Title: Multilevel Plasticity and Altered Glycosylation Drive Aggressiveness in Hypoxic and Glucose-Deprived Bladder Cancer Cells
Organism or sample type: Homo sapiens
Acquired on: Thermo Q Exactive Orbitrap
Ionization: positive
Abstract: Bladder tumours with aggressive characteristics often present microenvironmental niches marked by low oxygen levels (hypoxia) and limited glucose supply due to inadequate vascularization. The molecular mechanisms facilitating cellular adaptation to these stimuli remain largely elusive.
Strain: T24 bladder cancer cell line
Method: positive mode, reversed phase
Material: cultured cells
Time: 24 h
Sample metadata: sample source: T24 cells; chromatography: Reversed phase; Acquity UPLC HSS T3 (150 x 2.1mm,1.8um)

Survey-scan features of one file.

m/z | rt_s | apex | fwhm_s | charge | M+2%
167.9820 | 956 | 2.2e5 | 25 | - | -
242.0346 | 956 | 1.7e5 | 17 | - | -
153.9825 | 956 | 1.4e5 | 16 | - | -
153.9978 | 956 | 9.8e4 | 52 | - | -
208.9803 | 956 | 9.6e4 | 16 | - | -
202.0119 | 956 | 8.1e4 | 25 | - | -
198.9783 | 956 | 7.9e4 | 12 | - | -
113.9714 | 957 | 3.3e5 | 21 | - | -
136.0301 | 957 | 2.2e5 | 41 | - | -
206.4342 | 957 | 2.1e5 | 15 | - | -
252.9105 | 957 | 1.1e5 | 10 | - | -
214.4565 | 957 | 1.1e5 | 10 | - | -
172.9901 | 957 | 1.0e5 | 11 | - | -
162.9981 | 957 | 9.4e4 | 12 | - | -
127.0469 | 957 | 8.9e4 | 14 | - | -
98.5178 | 957 | 8.9e4 | 15 | - | -
113.9966 | 958 | 2.6e5 | 14 | - | -
113.9680 | 958 | 2.6e5 | 43 | - | -
130.9571 | 958 | 1.5e5 | 23 | - | -
170.4694 | 958 | 1.4e5 | 20 | - | -
173.0135 | 958 | 1.3e5 | 24 | - | -
214.0036 | 958 | 1.3e5 | 30 | - | -
113.9511 | 958 | 1.3e5 | 15 | - | -
130.9772 | 959 | 1.7e5 | 11 | - | -
202.9481 | 959 | 1.4e5 | 23 | - | -
120.0589 | 959 | 1.3e5 | 40 | - | -
113.9769 | 959 | 1.3e5 | 24 | - | -
136.0050 | 959 | 9.4e4 | 14 | - | -
249.9702 | 961 | 1.6e5 | 23 | - | -
115.9681 | 961 | 8.9e4 | 44 | - | -
136.4624 | 961 | 7.6e4 | 10 | - | -
132.9752 | 961 | 7.5e4 | 14 | - | -
130.9708 | 962 | 1.7e5 | 36 | - | -
186.0086 | 962 | 1.5e5 | 30 | - | -
494.8113 | 962 | 1.2e5 | 35 | - | -
113.9514 | 962 | 9.1e4 | 10 | - | -
148.9583 | 962 | 9.0e4 | 9 | - | -
339.1383 | 962 | 7.4e4 | 10 | - | -
113.9573 | 963 | 3.2e5 | 11 | - | -
130.9717 | 963 | 2.1e5 | 42 | - | -
139.9823 | 963 | 1.8e5 | 35 | - | -
130.9613 | 963 | 1.7e5 | 25 | - | -
273.8934 | 963 | 1.4e5 | 36 | - | -
132.9706 | 963 | 1.2e5 | 67 | - | -
392.8150 | 963 | 1.2e5 | 84 | - | -
194.9263 | 963 | 9.6e4 | 20 | - | -
131.9636 | 963 | 9.6e4 | 26 | - | -
96.9613 | 963 | 9.0e4 | 53 | - | -
88.1127 | 963 | 7.9e4 | 9 | - | -
128.9560 | 963 | 6.5e4 | 25 | - | -
130.9583 | 964 | 2.6e5 | 21 | - | -
130.9263 | 964 | 1.8e5 | 31 | - | -
296.9177 | 964 | 1.3e5 | 25 | - | -
141.9646 | 964 | 1.2e5 | 41 | - | -
234.9471 | 964 | 1.2e5 | 58 | - | -
167.9539 | 964 | 1.2e5 | 38 | - | -
141.9492 | 964 | 1.0e5 | 97 | - | -
132.9647 | 964 | 9.6e4 | 38 | - | -
150.9511 | 964 | 9.4e4 | 52 | - | -
128.9426 | 964 | 7.9e4 | 14 | - | -
148.9666 | 964 | 7.3e4 | 19 | - | -
130.9757 | 966 | 2.0e5 | 50 | - | -
259.0500 | 966 | 9.1e4 | 42 | - | -
141.9683 | 966 | 9.0e4 | 42 | - | -
172.1121 | 966 | 7.9e4 | 34 | - | -
196.0449 | 966 | 6.6e4 | 16 | - | -
303.8836 | 967 | 2.9e5 | 48 | - | -
130.9772 | 968 | 1.5e5 | 10 | - | -
265.9808 | 968 | 1.1e5 | 73 | - | -
144.9662 | 968 | 7.4e4 | 9 | - | -
136.0643 | 969 | 1.8e5 | 47 | - | -
113.9607 | 969 | 1.7e5 | 8 | - | -
208.4198 | 969 | 9.1e4 | 21 | - | -
120.0202 | 969 | 8.4e4 | 15 | - | -
204.0081 | 969 | 7.8e4 | 44 | - | -
136.0163 | 971 | 1.7e5 | 33 | - | -
141.9526 | 971 | 9.9e4 | 25 | - | -
160.9722 | 971 | 9.1e4 | 8 | - | -
105.0339 | 971 | 7.2e4 | 16 | - | -
470.8115 | 972 | 7.7e4 | 23 | - | -
351.8390 | 972 | 6.3e4 | 9 | - | -
90.0920 | 972 | 5.9e4 | 9 | - | -
218.9747 | 973 | 7.2e4 | 8 | - | -
119.0496 | 973 | 6.7e4 | 19 | - | -
130.9277 | 974 | 1.4e5 | 19 | - | -
119.9896 | 974 | 8.8e4 | 9 | - | -
251.9141 | 976 | 1.2e5 | 49 | - | -
130.9771 | 977 | 1.5e5 | 10 | - | -
135.9805 | 977 | 1.5e5 | 19 | - | -
173.9806 | 977 | 8.3e4 | 50 | - | -
193.1588 | 977 | 6.9e4 | 9 | - | -
119.0399 | 977 | 6.7e4 | 20 | - | -
90.0090 | 978 | 1.9e5 | 22 | - | -
113.9767 | 978 | 1.0e5 | 11 | - | -
130.9821 | 978 | 9.4e4 | 17 | - | -
98.5157 | 979 | 6.4e4 | 26 | - | -
157.9774 | 979 | 5.1e4 | 8 | - | -
141.9645 | 981 | 1.5e5 | 15 | - | -
128.9120 | 981 | 5.7e4 | 9 | - | -
139.0205 | 982 | 7.7e4 | 29 | - | -
